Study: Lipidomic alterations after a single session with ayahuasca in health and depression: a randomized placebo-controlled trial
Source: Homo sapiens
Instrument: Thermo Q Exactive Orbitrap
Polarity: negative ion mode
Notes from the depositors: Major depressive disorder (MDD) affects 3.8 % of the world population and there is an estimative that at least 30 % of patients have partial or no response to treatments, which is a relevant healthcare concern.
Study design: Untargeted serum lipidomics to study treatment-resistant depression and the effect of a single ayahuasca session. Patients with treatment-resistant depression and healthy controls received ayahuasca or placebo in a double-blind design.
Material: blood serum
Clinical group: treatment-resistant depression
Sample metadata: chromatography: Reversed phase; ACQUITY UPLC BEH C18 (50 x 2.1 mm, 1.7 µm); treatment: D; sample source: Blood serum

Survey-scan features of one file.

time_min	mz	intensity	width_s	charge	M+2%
4.59	116.0797	7.0e4	18	-	-
4.59	343.1762	6.7e4	7	-	-
4.59	141.0073	6.7e4	16	-	-
4.60	141.0114	2.6e5	15	-	-
4.60	300.2626	7.1e4	10	-	-
4.60	147.0133	7.0e4	111	-	-
4.60	377.2365	6.7e4	9	-	-
4.61	216.9888	1.2e5	7	-	-
4.62	217.0126	2.5e5	35	-	-
4.62	478.2937	8.1e4	5	-	-
4.64	223.0281	7.3e4	24	-	-
4.65	127.0765	8.5e4	73	-	-
4.65	249.1496	7.2e4	19	-	-
4.65	403.1969	7.1e4	25	-	-
4.66	285.2073	8.6e4	18	-	-
4.66	142.0121	8.6e4	73	-	-
4.67	125.9001	1.0e5	21	-	-
4.67	145.0869	8.5e4	49	-	-
4.70	146.9599	1.5e5	24	-	-
4.70	300.0807	1.1e5	37	-	-
4.70	375.2752	1.1e5	5	-	-
4.70	465.2731	8.7e4	13	-	-
4.70	389.0764	8.0e4	25	-	-
4.70	334.9927	6.7e4	13	-	-
4.71	141.0111	2.6e5	10	-	-
4.71	396.1461	8.1e4	10	-	-
4.71	376.8912	7.0e4	13	-	-
4.72	146.9708	1.6e5	30	-	-
4.72	169.0169	8.6e4	20	-	-
4.74	186.1135	8.5e4	9	-	-
4.75	216.9157	1.1e5	40	-	-
4.76	139.0765	8.0e4	7	-	-
4.76	547.3114	7.5e4	5	-	-
4.76	240.9455	7.5e4	6	-	-
4.76	410.1623	6.7e4	33	-	-
4.77	145.0981	7.0e4	6	-	-
4.78	307.2642	1.9e5	6	-	-
4.80	141.0613	1.2e5	34	-	-
4.80	171.0663	1.0e5	65	-	-
4.80	347.1710	7.4e4	15	-	-
4.80	332.8837	6.8e4	19	-	-
4.80	122.0248	6.6e4	9	-	-
4.81	219.9991	8.7e4	30	-	-
4.82	146.9720	1.6e5	207	-	-
4.83	526.3147	1.4e5	10	-	-
4.85	146.9182	7.4e4	113	-	-
4.85	407.2649	6.9e4	18	-	-
4.86	217.1080	8.9e4	50	-	-
4.86	227.0925	8.2e4	19	-	-
4.88	141.0112	2.7e5	46	-	-
4.90	146.9602	1.3e5	16	-	-
4.90	142.9097	8.8e4	45	-	-
4.90	412.9503	7.3e4	35	-	-
4.91	548.2576	9.6e4	46	-	-
4.91	286.9508	8.2e4	18	-	-
4.92	483.2633	7.3e4	14	-	-
4.93	161.0454	8.3e4	20	-	-
4.93	245.1031	6.8e4	10	-	-
4.95	248.0799	1.2e5	73	-	-
4.96	168.0301	9.7e4	192	-	-
4.96	123.0564	7.7e4	20	-	-
4.97	140.9718	1.3e5	19	-	-
4.97	357.1917	9.2e4	12	-	-
4.98	418.9674	7.7e4	14	-	-
4.98	275.1502	6.9e4	6	-	-
4.98	412.8738	6.9e4	24	-	-
5.01	520.2814	1.1e5	8	-	-
5.01	298.2468	8.3e4	23	-	-
5.01	345.1554	7.3e4	20	-	-
5.01	211.9314	6.6e4	8	-	-
5.02	129.0193	9.1e4	103	-	-
5.02	230.0280	9.0e4	39	-	-
5.02	255.1237	8.9e4	34	-	-
5.02	403.2335	6.7e4	8	-	-
5.03	197.9631	1.9e5	60	-	-
5.03	303.1448	7.2e4	15	-	-
5.04	217.0136	2.7e5	36	-	-
5.04	146.9737	7.4e4	12	-	-
5.06	445.2429	8.1e4	35	-	-
5.06	376.8912	7.5e4	10	-	-
5.06	122.0248	7.1e4	5	-	-
5.07	369.3010	7.7e4	25	-	-
5.08	161.0455	7.9e4	13	-	-
5.08	375.2024	7.2e4	9	-	-
5.08	371.1705	7.0e4	18	-	-
5.08	512.8382	6.6e4	15	-	-
5.09	552.3311	2.1e5	7	1	-
5.09	141.0243	1.2e5	42	-	-
5.09	465.3417	1.2e5	21	-	-
5.09	172.1060	8.4e4	28	-	-
5.09	249.1496	7.3e4	29	-	-
5.09	127.9965	6.8e4	7	-	-
5.10	267.2330	1.2e5	84	-	-
5.10	243.1601	9.6e4	147	-	-
5.10	227.0925	8.0e4	10	-	-
5.12	122.0329	1.1e5	119	-	-
5.12	223.0280	8.2e4	11	-	-
5.12	431.2284	7.4e4	11	-	-
5.12	298.1564	6.7e4	10	-	-
5.13	578.3460	1.2e5	7	-	-
5.13	276.9313	9.3e4	28	-	-
5.13	213.1135	6.8e4	19	-	-
5.14	215.1652	7.6e4	21	-	-
5.15	290.9058	7.3e4	7	-	-
5.17	146.9609	1.1e5	22	-	-
5.17	331.1763	8.4e4	9	-	-
5.17	356.9768	7.9e4	30	-	-
5.17	183.0330	7.7e4	19	-	-
5.18	141.0124	2.3e5	6	-	-
5.18	131.0614	8.3e4	8	-	-
5.18	345.1554	7.9e4	15	-	-
5.18	225.1495	7.2e4	25	-	-
5.18	259.1187	7.1e4	14	-	-
5.18	197.1182	7.0e4	9	-	-
5.19	602.3462	4.1e5	7	1	-
5.19	237.9505	7.4e4	34	-	-
5.19	428.9150	7.4e4	38	3	-
5.20	375.2752	2.1e5	6	-	-
5.22	149.0095	9.3e4	9	-	-
5.22	361.0119	9.1e4	31	-	-
5.22	136.8630	9.1e4	6	-	-
5.22	681.2951	8.0e4	4	-	-
5.22	116.0798	7.5e4	26	-	-
5.23	245.1031	8.4e4	17	-	-
5.23	231.0872	6.9e4	20	-	-
5.24	624.2362	1.0e5	35	-	-
5.24	541.3232	8.8e4	37	-	-
5.24	169.1233	7.7e4	8	-	-
5.24	188.9718	6.9e4	13	-	-
5.25	301.1657	8.2e4	61	-	-
5.25	285.2710	6.8e4	26	-	-
5.26	175.0975	9.1e4	107	-	-
5.26	459.2603	7.3e4	11	-	-
5.29	217.0134	2.7e5	21	-	-
5.29	140.9723	1.3e5	4	-	-
5.29	344.9987	8.7e4	12	-	-
5.30	567.2247	1.1e5	26	-	-
5.30	139.0230	7.0e4	14	-	-
5.30	183.0047	6.8e4	27	-	-
5.31	229.0446	8.4e4	47	-	-
5.31	818.5846	8.1e4	31	-	-
5.33	253.1443	7.8e4	63	-	-
5.34	467.2860	2.0e5	41	-	-
5.34	146.9598	1.4e5	24	-	-
5.34	387.2025	8.5e4	15	-	-
5.34	361.1866	8.2e4	6	-	-
5.35	391.3159	7.8e4	12	-	-
5.36	136.8630	8.2e4	23	-	-
5.36	377.1814	8.0e4	9	-	-
5.37	211.0976	7.3e4	9	-	-
5.39	369.3009	1.1e5	37	-	-
5.39	412.9499	9.1e4	3	-	-
5.39	211.9313	7.4e4	18	-	-
5.39	864.5760	7.0e4	4	-	-
5.39	389.0765	6.9e4	8	-	-
5.40	492.2470	1.1e5	9	-	-
5.40	125.9001	1.0e5	59	-	-
5.40	127.9964	8.5e4	8	-	-
5.40	331.1763	7.4e4	8	-	-
5.41	541.3229	2.1e5	10	-	-
5.41	470.2603	1.1e5	6	-	-
5.41	442.9798	1.1e5	28	-	-
5.41	259.1187	1.1e5	15	-	-
5.41	219.9990	1.0e5	68	-	-
5.41	375.2935	9.2e4	55	-	-
5.41	231.0873	8.2e4	12	-	-
5.41	229.1443	7.9e4	90	-	-
5.41	116.9285	7.7e4	9	-	-
5.41	301.0776	7.0e4	15	-	-
5.42	591.2797	3.2e5	7	-	-
5.42	217.0138	2.9e5	14	-	-
5.42	265.1479	2.1e5	6	-	-
5.42	252.9787	2.1e5	16	-	-
5.42	593.2764	1.8e5	7	-	-
5.42	661.5259	1.5e5	5	-	-
5.42	531.2836	1.3e5	8	-	-
5.42	299.1500	1.1e5	18	-	-
5.42	185.0277	1.1e5	5	-	-
5.42	616.3257	1.1e5	20	-	-
5.42	333.1552	8.5e4	6	-	-
5.42	297.2800	7.9e4	32	-	-
5.42	171.0663	7.9e4	34	-	-
5.42	452.0723	7.7e4	7	-	-
5.42	223.0280	7.1e4	11	-	-
5.44	491.2441	4.0e5	10	-	-
5.44	355.0107	3.6e5	7	-	-
5.44	377.0579	3.4e5	7	-	-
5.44	513.3019	2.5e5	8	-	-
5.44	389.0801	2.4e5	5	-	-
5.44	496.3132	2.1e5	7	-	-
5.44	453.2887	1.4e5	14	-	-
5.44	434.9320	1.3e5	18	-	-
5.44	139.0070	1.2e5	8	-	-
5.44	510.3285	1.2e5	9	-	-
5.44	207.0121	1.2e5	18	-	-
5.44	259.1551	1.2e5	10	-	-
5.44	233.9785	1.1e5	55	-	-
5.44	327.2542	9.5e4	7	-	-
5.44	141.1697	9.4e4	4	-	-
5.44	229.1079	8.6e4	28	-	-
